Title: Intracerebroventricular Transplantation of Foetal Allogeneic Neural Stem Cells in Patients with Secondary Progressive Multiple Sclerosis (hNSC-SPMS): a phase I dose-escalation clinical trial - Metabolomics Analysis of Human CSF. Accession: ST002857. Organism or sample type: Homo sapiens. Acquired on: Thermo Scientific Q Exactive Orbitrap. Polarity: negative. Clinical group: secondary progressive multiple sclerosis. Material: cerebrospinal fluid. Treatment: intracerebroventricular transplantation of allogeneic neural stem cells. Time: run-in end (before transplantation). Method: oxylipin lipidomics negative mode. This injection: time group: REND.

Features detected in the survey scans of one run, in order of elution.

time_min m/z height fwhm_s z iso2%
4.63 588.3307 5.6e4 2 - -
4.63 317.0542 4.8e4 2 - -
4.63 425.0710 4.6e4 3 - -
4.63 424.0743 2.8e4 3 - -
4.63 297.5799 2.6e4 1 - -
4.63 365.0345 2.3e4 3 - -
4.63 233.0280 2.2e4 3 - -
4.63 434.0116 2.0e4 7 - -
4.63 479.0173 3.9e4 2 - -
4.65 635.0370 2.4e5 2 1 73
4.65 645.0659 1.7e5 2 1 41
4.65 667.0481 1.1e5 2 1 32
4.65 418.9583 1.0e5 2 1 15
4.65 759.0432 5.0e4 3 1 52
4.65 689.0925 4.5e4 2 1 42
4.65 576.9971 3.7e4 2 1 -
4.65 581.0498 2.9e4 3 1 -
4.65 683.0926 2.6e4 3 - -
4.65 662.0557 2.3e4 2 - -
4.65 153.0659 2.3e4 19 - -
4.65 713.0525 2.2e4 2 - -
4.65 165.0658 1.9e4 4 - -
4.65 205.1592 5.9e4 2 - -
4.66 479.3014 1.9e4 3 - -
4.67 564.3308 1.1e5 3 1 -
4.67 583.1193 2.3e5 3 1 28
4.67 573.0905 1.0e5 3 1 63
4.67 403.0921 4.8e4 3 - -
4.67 379.1890 4.5e4 2 - -
4.67 537.1141 3.3e4 2 1 -
4.67 436.2551 2.7e4 3 - -
4.67 242.0376 2.6e4 2 - -
4.67 449.0975 2.2e4 2 - -
4.67 243.0356 2.0e4 2 - -
4.68 241.0388 1.6e5 3 - -
4.68 399.2750 3.4e4 2 - -
4.68 627.1461 2.3e4 2 - -
4.70 335.1899 1.3e5 3 1 28
4.70 527.0206 5.1e4 3 1 -
4.70 391.1772 2.4e4 3 - -
4.70 158.8921 2.3e4 18 - -
4.70 167.0816 2.2e4 19 - -
4.70 144.0654 2.0e4 19 - -
4.70 436.9708 2.0e4 2 - -
4.70 495.0490 2.1e5 2 1 20
4.70 367.2464 1.4e5 3 1 -
4.70 449.0434 6.2e4 3 1 29
4.70 485.0199 3.1e4 3 1 66
4.70 435.2341 2.2e4 2 - -
4.72 259.1189 4.4e4 2 - -
4.72 389.0415 2.5e4 4 - -
4.72 493.0695 9.0e4 3 1 24
4.72 116.9195 3.0e4 17 - -
4.73 327.2538 2.4e4 4 - -
4.73 165.0184 1.9e4 10 - -
4.74 425.1097 3.8e4 6 - -
4.74 385.1397 3.0e4 6 - -
4.74 398.3277 2.4e4 4 - -
4.74 529.1464 1.8e4 5 - -
4.75 499.0719 3.7e4 2 1 44
4.75 509.1003 2.3e4 3 - -
4.75 395.1666 1.9e4 6 - -
4.76 361.1667 1.4e5 2 1 -
4.76 383.1429 8.8e4 6 1 -
4.76 653.3016 3.6e4 2 - -
4.76 437.1981 3.1e4 6 - -
4.76 351.1379 2.8e4 3 - -
4.76 124.0391 1.9e4 19 - -
4.77 567.4378 2.9e5 4 1 7
4.77 367.2159 2.3e5 2 1 -
4.77 523.0620 2.2e5 2 1 28
4.77 635.4254 4.8e4 4 1 -
4.77 153.1022 2.3e4 19 - -
4.77 585.4487 2.3e4 4 - -
4.77 451.0230 1.9e4 3 - -
4.77 248.0798 2.4e4 18 - -
4.77 627.4956 1.9e4 4 - -
4.78 271.2279 1.2e5 3 1 -
4.78 659.1181 7.9e4 3 1 41
4.78 331.2125 4.9e4 2 - -
4.78 571.0466 2.0e4 2 - -
4.78 650.0897 1.9e4 2 - -
4.79 525.0411 6.9e4 2 1 28
4.79 240.0636 4.3e4 4 - -
4.79 649.0884 2.5e4 2 - -
4.79 434.9905 2.3e4 2 - -
4.79 651.0866 1.9e4 2 - -
4.79 303.1814 2.3e4 1 - -
4.80 331.0526 2.7e5 2 1 15
4.80 313.0423 2.2e5 2 - -
4.80 407.0865 1.4e5 2 - -
4.80 493.1238 1.2e5 2 1 -
4.80 411.2421 1.0e5 2 1 -
4.80 339.2904 8.2e4 2 - -
4.80 685.1153 7.2e4 1 1 -
4.80 671.4164 6.6e4 2 - -
4.80 443.0625 5.2e4 1 - -
4.80 359.0474 3.6e4 1 - -
4.80 471.0801 3.4e4 1 - -
4.80 315.0387 2.5e4 2 - -
4.80 161.8930 2.5e4 19 - -
4.80 583.4325 2.2e4 2 - -
4.80 499.2943 2.0e4 1 - -
4.80 455.2683 4.5e4 2 - -
4.80 464.2371 2.2e4 18 - -
4.80 136.0504 2.1e4 19 - -
4.81 387.0609 5.8e4 2 - -
4.81 436.9699 4.1e4 1 - -
4.81 108.0441 3.4e4 23 - -
4.81 613.0757 1.6e5 2 - -
4.81 527.0197 1.3e5 3 - -
4.81 356.1864 6.5e4 1 - -
4.82 433.0115 1.1e5 4 - -
4.82 449.0611 2.7e5 3 - -
4.82 226.0067 1.8e5 3 - -
4.82 307.0345 1.8e5 2 - -
4.82 551.1476 1.7e5 4 - -
4.82 127.0500 1.2e5 6 - -
4.82 212.0455 1.2e5 2 - -
4.82 227.0037 1.1e5 7 - -
4.82 152.9670 1.0e5 3 - -
4.82 449.0439 9.4e4 5 - -
4.82 207.0868 9.0e4 3 - -
4.82 109.0393 8.1e4 23 - -
4.83 210.0659 2.9e5 3 - -
4.83 137.0263 2.4e5 2 - -
4.83 206.9960 2.3e5 3 - -
4.83 221.0485 1.6e5 3 - -
4.83 169.0335 1.6e5 3 - -
4.83 394.1747 1.5e5 3 - -
4.83 118.9610 1.3e5 3 - -
4.83 243.0352 1.2e5 3 - -
4.83 158.9774 1.2e5 2 - -
4.83 242.0383 1.1e5 3 - -
4.83 155.0815 9.1e4 3 - -
4.84 150.9877 2.9e5 3 - -
4.84 135.0470 2.8e5 4 - -
4.84 357.0136 1.9e5 4 - -
4.84 284.0853 1.4e5 3 - -
4.84 285.0823 1.4e5 3 - -
4.84 300.0435 1.1e5 4 - -
4.84 431.0325 1.1e5 3 - -
4.84 159.9746 1.1e5 3 - -
4.84 552.1485 1.0e5 3 - -
4.84 147.0291 1.2e5 3 - -
4.84 593.4533 8.2e4 2 - -
4.85 271.0128 2.1e5 2 - -
4.85 553.1267 1.7e5 2 1 -
4.85 377.0381 1.6e5 2 - -
4.85 503.0661 1.5e5 2 - -
4.85 282.9946 1.2e5 4 - -
4.85 103.0386 1.7e5 36 - -
4.86 191.0190 6.6e4 26 - -
4.86 159.0652 3.7e4 2 - -
4.86 383.1428 4.1e4 2 - -
4.86 160.9728 3.4e4 2 - -
4.86 185.0422 2.8e4 3 - -
4.87 443.3489 1.7e5 2 1 -
4.87 613.0759 8.2e4 3 - -
4.87 447.3328 8.0e4 3 - -
4.87 658.1575 3.4e4 9 - -
4.87 133.0396 2.7e4 2 - -
4.87 112.0390 2.6e4 14 - -
4.87 315.0578 2.0e5 3 - -
4.87 257.1752 7.6e4 4 - -
4.87 505.0514 7.4e4 2 - -
4.87 659.0269 7.0e4 3 1 -
4.87 248.9601 6.5e4 15 - -
4.87 615.0735 4.3e4 2 - -
4.87 269.0340 4.2e4 3 - -
4.87 187.0968 3.4e4 15 - -
4.87 195.0146 3.4e4 2 - -
4.87 138.0548 3.0e4 15 - -
4.88 423.0737 1.1e5 3 1 67
4.88 743.1396 3.0e4 17 - -
4.88 163.0867 2.3e4 14 - -
4.88 289.1656 1.1e5 2 - -
4.88 300.0253 9.8e4 5 - -
4.88 507.0305 4.7e4 5 - -
4.88 398.3270 4.6e4 3 - -
4.88 181.0974 3.2e4 14 - -
4.88 255.1963 2.7e4 23 - -
4.88 586.9874 2.6e4 3 - -
4.88 248.0794 2.2e4 9 - -
4.88 132.0555 2.1e4 24 - -
4.88 164.9264 1.9e4 13 - -
4.89 299.2588 1.1e5 2 - -
4.89 301.0231 7.3e4 5 - -
4.89 199.1332 4.2e4 2 - -
4.89 249.1492 4.0e4 2 - -
4.89 360.9732 2.6e4 4 - -
4.89 153.0659 2.6e4 24 - -
4.89 242.9429 2.4e4 6 - -
4.89 186.1127 2.2e4 3 - -
4.89 201.1127 2.0e4 24 - -
4.89 147.0552 2.0e4 5 - -
4.89 520.3853 3.2e4 2 - -
4.89 148.0506 2.5e4 2 - -
4.89 216.1236 2.5e4 2 - -
4.89 451.0585 2.0e4 2 - -
4.89 523.0802 2.0e4 2 - -
4.89 147.0651 1.9e4 2 - -
4.90 493.0695 2.9e5 3 1 26
4.90 450.0608 6.4e4 4 - -
4.90 429.2973 3.9e4 2 - -
4.90 108.0441 2.5e4 24 - -
4.90 509.0641 2.4e4 2 - -
4.90 241.1191 2.0e4 20 - -
4.90 221.0816 1.9e4 5 - -
4.91 169.0972 2.9e4 17 - -
4.91 125.0344 2.6e4 24 - -
4.91 506.0515 2.2e4 5 - -
4.91 199.0970 2.0e4 13 - -
4.91 414.3224 4.5e4 5 - -
4.91 483.0404 4.1e4 3 - -
4.91 149.0709 3.9e4 25 - -
4.91 238.6780 2.9e4 3 - -
4.91 142.0498 1.9e4 13 - -
4.91 168.1020 1.9e4 24 - -
4.91 164.8211 1.9e4 5 - -
4.92 162.8925 7.1e4 15 - -
4.92 378.2761 5.1e4 26 - -
4.92 653.3012 4.5e4 2 - -
4.92 257.2121 3.2e4 3 - -
4.92 192.9280 2.6e4 8 - -
4.92 512.2368 2.4e4 11 - -
4.92 161.8930 2.3e4 14 - -
4.92 176.0820 2.3e4 24 - -
4.92 131.0336 2.1e4 13 - -
4.92 170.0812 1.9e4 4 - -
4.92 597.0805 1.6e5 2 1 32
4.92 137.0708 4.8e4 25 - -
4.92 566.3464 4.1e4 2 - -
4.92 166.0863 3.7e4 15 - -
4.92 164.0820 3.4e4 25 - -
4.92 156.8938 3.2e4 24 - -
4.93 113.0707 1.7e5 23 - -
4.93 275.1502 8.9e4 2 - -
4.93 369.3008 5.2e4 3 - -
4.93 467.1234 3.9e4 4 1 -
4.95 463.0953 2.4e5 3 1 23
4.95 509.1002 1.8e5 2 1 20
4.95 301.0056 1.7e5 3 - -
4.95 499.0718 1.3e5 3 1 64
4.95 419.0507 1.3e5 3 1 -
4.95 441.0326 8.9e4 3 - -
4.95 343.0525 8.8e4 3 - -
4.95 228.9657 6.9e4 3 - -
4.95 553.1270 5.9e4 3 1 26
4.95 271.2280 4.1e4 9 - -
4.95 271.0130 3.7e4 3 - -
4.95 377.0379 3.5e4 3 - -
4.95 480.3091 3.1e4 3 - -
4.95 491.0899 2.6e4 2 - -
4.95 303.0025 2.4e4 2 - -
4.95 530.3022 2.3e4 3 - -
4.95 567.1420 2.2e4 2 - -
4.95 396.3116 2.0e4 2 - -
4.96 645.0657 1.4e5 2 1 36
4.96 347.2439 8.3e4 2 1 -
4.96 509.0083 5.1e4 2 1 -
4.96 608.3182 4.1e4 2 - -
4.96 635.0362 3.8e4 2 - -
4.96 637.0345 3.6e4 2 - -
4.96 302.0049 3.2e4 3 - -
4.96 667.0474 2.6e4 2 - -
4.96 418.9588 2.3e4 2 - -
4.96 585.4485 2.0e4 5 - -
4.96 409.1358 1.9e4 2 - -
4.96 567.4378 2.9e5 4 1 6
4.96 171.1017 5.2e4 26 - -
4.96 583.0286 4.5e4 3 1 -
4.96 635.4257 4.0e4 4 1 -
4.96 405.1927 2.7e4 3 - -
4.96 636.0367 2.6e4 2 - -
4.96 627.4958 2.2e4 4 - -
4.96 647.1078 2.0e4 2 1 69
4.98 261.1343 9.5e4 3 - -
4.98 341.2697 2.7e4 4 - -
4.98 270.2154 2.5e4 6 - -
4.98 469.3651 2.5e4 2 - -
4.99 133.0494 3.4e4 2 - -
4.99 147.0650 2.5e4 2 - -
4.99 164.8945 2.7e4 24 - -
4.99 183.0109 2.3e4 6 - -
4.99 204.9398 2.1e4 23 - -
4.99 194.0815 1.9e4 22 - -
5.00 407.1873 2.8e5 6 1 4
5.00 597.0808 1.3e5 3 1 32
5.00 593.4535 6.4e4 4 1 -
5.00 397.1585 5.0e4 6 1 34
5.00 475.1747 4.2e4 6 - -
5.00 643.0863 3.2e4 3 - -
5.00 644.0866 2.4e4 2 - -
5.00 127.0864 2.3e4 24 - -
5.00 439.1251 2.1e4 3 - -
5.00 633.0576 2.0e4 2 - -
5.01 425.0711 4.1e4 3 - -
5.01 472.3278 3.6e4 2 - -
5.02 301.0057 2.7e5 3 - -
5.02 419.0507 2.0e5 3 1 17
5.02 463.0954 1.8e5 3 1 25
5.02 343.0526 1.6e5 2 1 13
5.02 499.0720 1.4e5 2 1 59
5.02 441.0326 1.2e5 2 1 17
5.02 228.9657 1.0e5 3 - -
5.02 271.0130 5.6e4 3 - -
5.02 553.1271 4.6e4 3 1 31
5.02 302.0048 4.3e4 3 - -
5.02 377.0385 3.7e4 3 - -
5.03 255.2328 1.6e5 6 1 -
5.03 544.3856 1.0e5 3 1 -
5.03 303.0025 3.8e4 3 - -
5.03 323.2205 3.3e4 5 - -
5.03 446.1609 2.2e4 3 - -
5.03 165.0658 1.9e4 20 - -
5.03 347.2439 1.1e5 2 1 -
5.03 299.2016 8.3e4 2 - -
5.03 227.2012 5.7e4 3 - -
5.03 247.1184 3.4e4 3 - -
5.03 337.2152 2.8e4 2 - -
5.03 634.3341 2.2e4 2 - -
5.03 367.1888 2.0e4 2 - -
5.03 171.1381 1.9e4 2 - -
5.04 307.1949 2.3e5 3 1 -
5.04 566.3463 2.0e5 3 1 -
5.04 226.0063 1.2e5 5 - -
5.04 227.0039 8.7e4 7 - -
5.04 283.2643 6.6e4 7 1 -
5.04 222.6795 3.4e4 2 - -
5.04 223.3749 3.2e4 2 - -
5.04 116.9195 3.0e4 13 - -
5.04 452.2781 2.2e4 4 - -
5.04 238.6727 1.9e4 8 - -
5.04 213.1854 1.9e4 4 - -
5.04 208.9756 1.9e4 8 - -
5.04 432.0326 1.9e4 6 - -
5.04 317.0544 1.8e4 4 - -
5.05 381.2316 2.5e5 3 1 -
5.05 647.1095 1.8e5 2 1 84
5.05 509.1003 8.5e4 3 1 -
5.05 613.0749 6.0e4 2 1 35
5.05 375.0248 5.2e4 14 - -
5.05 307.0471 5.0e4 2 - -
5.05 429.2855 3.9e4 3 - -
5.05 653.4063 3.9e4 2 1 -
5.05 557.3355 2.9e4 3 - -
5.05 233.0279 2.5e4 4 - -
5.05 674.1282 2.5e4 2 - -
5.05 159.0085 2.4e4 3 - -
5.05 449.2188 2.2e4 2 - -
5.05 291.0161 2.1e4 2 - -
5.05 375.1821 2.0e4 3 - -
5.05 569.0674 9.3e4 3 1 33
5.05 224.0322 5.5e4 5 - -
5.05 559.0386 3.0e4 2 - -
5.06 523.0621 1.9e5 2 1 27
5.07 513.3100 3.1e4 3 - -
5.07 425.2580 1.1e5 2 1 -
5.07 417.2107 2.6e4 9 - -
5.07 342.2650 1.9e4 3 - -
5.08 469.2838 5.7e4 3 1 -
5.09 483.0407 9.8e4 5 1 54
5.09 537.0954 4.3e4 4 1 -
5.09 502.3750 3.2e4 2 - -
5.11 699.0763 9.8e4 5 1 54
5.11 531.3174 6.4e4 3 1 -
5.11 564.3438 3.9e4 3 - -
5.11 508.0022 3.2e4 3 - -
5.11 624.1291 2.9e4 5 - -
5.11 643.0580 2.4e4 3 - -
5.11 625.1261 2.1e4 4 - -
5.11 389.0586 2.5e4 3 - -
5.11 471.0243 2.5e4 3 - -
5.11 641.0168 2.4e4 3 - -
5.11 642.0169 2.3e4 4 - -
5.11 583.0483 2.1e4 3 - -
5.12 509.0108 2.5e5 3 1 31
5.12 453.0364 2.4e5 3 1 -
5.12 629.1255 2.1e5 4 1 33
5.12 347.0111 2.0e5 3 1 16
5.12 232.9243 1.8e5 3 - -
5.12 539.0932 1.7e5 3 1 31
5.12 671.0999 1.5e5 3 1 51
5.12 602.0890 1.2e5 4 1 30
5.12 350.9697 1.2e5 3 1 14
5.12 465.0559 1.1e5 3 1 63
5.12 305.9635 9.2e4 3 - -
5.12 539.0121 4.0e4 3 1 -
5.12 527.0203 3.7e4 3 - -
5.12 317.0185 2.3e4 3 - -
5.12 615.1096 2.3e4 3 1 -
5.12 490.9978 2.2e4 3 - -
5.12 713.0535 2.1e4 2 - -
5.12 607.0005 2.1e4 3 - -
5.12 637.0680 2.0e4 1 - -
5.12 275.9710 1.8e4 2 - -
5.12 671.2678 2.7e5 3 1 32
5.12 655.4217 2.3e5 3 1 11
5.12 274.9717 1.4e5 3 - -
